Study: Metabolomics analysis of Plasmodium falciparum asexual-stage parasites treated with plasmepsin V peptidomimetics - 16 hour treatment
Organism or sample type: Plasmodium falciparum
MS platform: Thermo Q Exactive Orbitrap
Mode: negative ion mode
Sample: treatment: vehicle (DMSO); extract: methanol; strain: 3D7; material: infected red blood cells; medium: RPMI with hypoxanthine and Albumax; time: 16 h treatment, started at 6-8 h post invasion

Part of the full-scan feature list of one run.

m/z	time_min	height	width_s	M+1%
621.785	14.69	7.0e4	8	-
112.986	14.69	5.4e4	9	-
97.984	14.69	4.9e4	17	-
553.035	14.69	4.7e4	4	-
330.071	14.70	3.0e5	9	12
368.027	14.70	2.4e5	9	13
156.991	14.70	1.0e5	16	-
543.895	14.70	5.5e4	8	-
367.105	14.70	5.0e4	13	-
505.938	14.72	7.0e4	9	-
145.086	14.72	6.5e4	9	-
113.024	14.73	2.3e5	18	-
101.024	14.73	1.8e5	28	-
158.970	14.73	1.1e5	17	-
116.951	14.73	8.8e4	21	-
385.147	14.75	1.7e5	12	27
145.042	14.75	1.6e5	18	-
217.012	14.75	9.4e4	12	-
308.099	14.75	4.7e4	9	-
143.035	14.76	1.5e5	38	-
823.568	14.76	1.3e5	16	-
167.044	14.76	1.0e5	13	-
145.082	14.78	1.3e5	20	-
404.998	14.78	1.1e5	9	-
109.041	14.78	7.0e4	10	-
304.956	14.78	6.4e4	9	-
367.043	14.80	2.1e5	9	-
125.036	14.80	7.4e4	14	-
119.050	14.80	5.6e4	24	-
218.992	14.80	5.1e4	9	-
420.886	14.81	2.8e5	15	-
382.930	14.81	2.1e5	12	-
422.884	14.81	9.3e4	12	-
582.844	14.81	6.3e4	9	-
522.840	14.81	6.0e4	9	-
504.955	14.81	5.8e4	8	-
758.714	14.81	5.2e4	14	-
201.019	14.81	4.9e4	11	-
520.842	14.83	1.5e5	13	-
458.842	14.83	1.3e5	12	-
620.800	14.83	9.5e4	12	-
98.949	14.83	5.8e4	9	-
622.798	14.83	5.0e4	6	-
227.008	14.84	7.6e4	12	-
682.803	14.84	7.1e4	9	-
460.842	14.84	6.5e4	5	-
376.896	14.86	1.3e5	12	-
482.887	14.86	8.6e4	15	-
199.170	14.86	7.3e4	33	-
720.757	14.86	6.9e4	9	-
391.967	14.86	6.7e4	10	-
354.012	14.87	9.2e4	9	-
418.069	14.87	8.4e4	11	-
558.798	14.87	6.8e4	15	-
491.924	14.87	6.0e4	6	-
453.335	14.89	1.8e5	177	-
658.755	14.89	5.1e4	10	-
596.754	14.89	5.0e4	12	-
316.056	14.91	8.8e4	10	-
116.946	14.91	8.1e4	9	-
160.926	14.91	5.0e4	9	-
116.968	14.92	7.5e4	8	-
246.918	14.94	5.1e4	12	-
160.960	14.94	5.0e4	10	-
584.368	14.94	4.9e4	9	-
269.943	14.95	2.9e5	15	-
115.004	14.95	1.8e5	14	-
308.919	14.95	9.5e4	12	-
447.809	14.95	7.3e4	11	-
445.810	14.97	1.8e5	12	-
116.974	14.97	1.3e5	8	-
507.810	14.97	1.1e5	11	-
264.929	14.97	9.9e4	13	-
545.766	14.97	8.9e4	12	-
160.972	14.97	8.8e4	18	-
467.015	14.97	7.7e4	11	-
305.028	14.97	6.7e4	10	-
342.000	14.97	5.9e4	7	-
88.040	14.99	1.7e5	13	-
346.875	14.99	1.2e5	13	-
116.953	14.99	9.9e4	15	-
583.723	14.99	6.7e4	9	-
446.829	14.99	6.7e4	18	-
378.936	14.99	6.5e4	9	-
252.952	14.99	6.3e4	9	-
340.980	14.99	6.0e4	8	-
501.777	14.99	5.3e4	11	-
267.072	15.00	2.9e5	15	-
407.855	15.00	2.7e5	12	-
231.987	15.00	1.7e5	14	-
363.865	15.00	1.0e5	14	-
132.041	15.00	8.2e4	10	-
409.853	15.00	7.3e4	12	-
645.725	15.02	8.0e4	9	-
303.024	15.02	6.8e4	11	-
745.682	15.02	6.2e4	9	-
607.767	15.03	6.7e4	11	-
369.899	15.03	5.9e4	10	-
271.941	15.03	5.4e4	12	-
255.072	15.07	2.4e5	14	-
541.248	15.07	5.0e4	8	-
308.073	15.10	4.8e4	7	-
116.974	15.13	1.2e5	9	-
583.383	15.13	1.0e5	13	-
362.881	15.13	9.6e4	12	-
505.730	15.13	7.8e4	20	-
838.600	15.13	6.4e4	25	-
381.988	15.13	6.0e4	5	-
131.063	15.13	5.3e4	6	-
236.902	15.13	5.1e4	14	-
658.665	15.13	4.7e4	6	-
406.871	15.15	1.9e5	14	-
468.871	15.15	7.9e4	11	-
233.001	15.15	5.5e4	13	-
243.099	15.15	4.9e4	9	-
114.020	15.16	1.8e5	18	-
368.915	15.16	1.2e5	13	-
506.826	15.16	1.1e5	13	-
444.827	15.16	1.0e5	12	-
171.000	15.16	9.4e4	13	-
301.056	15.16	8.9e4	10	-
210.029	15.16	8.2e4	11	-
606.783	15.16	6.7e4	13	-
706.741	15.16	6.3e4	10	-
852.511	15.16	6.0e4	11	-
270.957	15.18	6.8e4	13	-
227.202	15.18	4.8e4	7	-
576.345	15.18	4.7e4	13	-
266.010	15.19	7.3e4	39	-
170.006	15.19	6.3e4	12	-
456.751	15.19	5.9e4	15	-
508.826	15.19	4.9e4	9	-
132.044	15.19	4.8e4	11	-
247.039	15.21	1.5e5	15	-
408.869	15.21	7.0e4	14	-
247.984	15.21	6.3e4	7	-
227.167	15.21	5.0e4	7	-
605.687	15.23	7.6e4	17	-
713.598	15.23	6.2e4	5	-
455.751	15.23	5.4e4	7	-
777.454	15.23	4.7e4	14	-
116.951	15.24	1.5e5	13	-
675.645	15.24	7.8e4	22	-
226.967	15.24	6.9e4	13	-
420.800	15.24	5.7e4	16	-
181.072	15.24	5.2e4	10	-
725.620	15.24	5.0e4	13	-
606.075	15.26	2.8e5	16	28
116.973	15.26	1.3e5	5	-
116.948	15.26	1.0e5	12	-
116.967	15.26	9.2e4	23	-
302.534	15.26	8.4e4	12	-
160.960	15.26	7.4e4	14	-
346.056	15.27	1.2e5	16	-
644.031	15.27	7.9e4	14	-
716.597	15.27	4.7e4	9	-
214.049	15.31	2.3e5	13	-
486.752	15.31	6.5e4	14	-
296.824	15.31	5.4e4	12	-
644.643	15.31	5.3e4	9	-
643.643	15.31	4.7e4	11	-
252.004	15.31	4.7e4	10	-
396.935	15.32	1.1e5	11	-
555.708	15.32	9.3e4	14	-
320.844	15.32	9.0e4	60	-
182.932	15.32	8.5e4	56	-
501.934	15.32	7.5e4	12	-
434.890	15.32	4.9e4	11	-
298.994	15.34	1.6e5	13	-
525.706	15.34	8.9e4	13	-
113.024	15.34	7.4e4	12	-
334.934	15.34	5.7e4	7	-
775.599	15.34	5.1e4	6	-
296.978	15.35	2.1e5	13	-
116.968	15.35	1.3e5	31	-
321.131	15.35	6.3e4	12	-
116.944	15.37	2.2e5	6	-
116.973	15.37	2.0e5	5	-
160.924	15.37	1.5e5	6	-
422.952	15.37	1.1e5	11	-
173.016	15.37	1.0e5	13	-
236.815	15.37	9.2e4	5	-
655.666	15.37	5.8e4	6	-
237.124	15.37	5.4e4	14	-
177.931	15.39	2.8e5	46	-
160.971	15.39	1.4e5	7	-
679.505	15.39	1.0e5	121	-
606.685	15.39	8.3e4	19	-
236.900	15.39	7.9e4	8	-
160.931	15.39	7.6e4	22	-
200.942	15.39	7.1e4	14	-
140.979	15.39	5.7e4	5	-
737.645	15.39	5.6e4	4	-
510.750	15.39	5.2e4	10	-
790.512	15.39	4.9e4	9	-
97.984	15.40	1.2e5	21	-
746.684	15.40	4.9e4	13	-
584.726	15.42	8.0e4	12	-
622.683	15.42	7.7e4	13	-
684.684	15.42	7.5e4	9	-
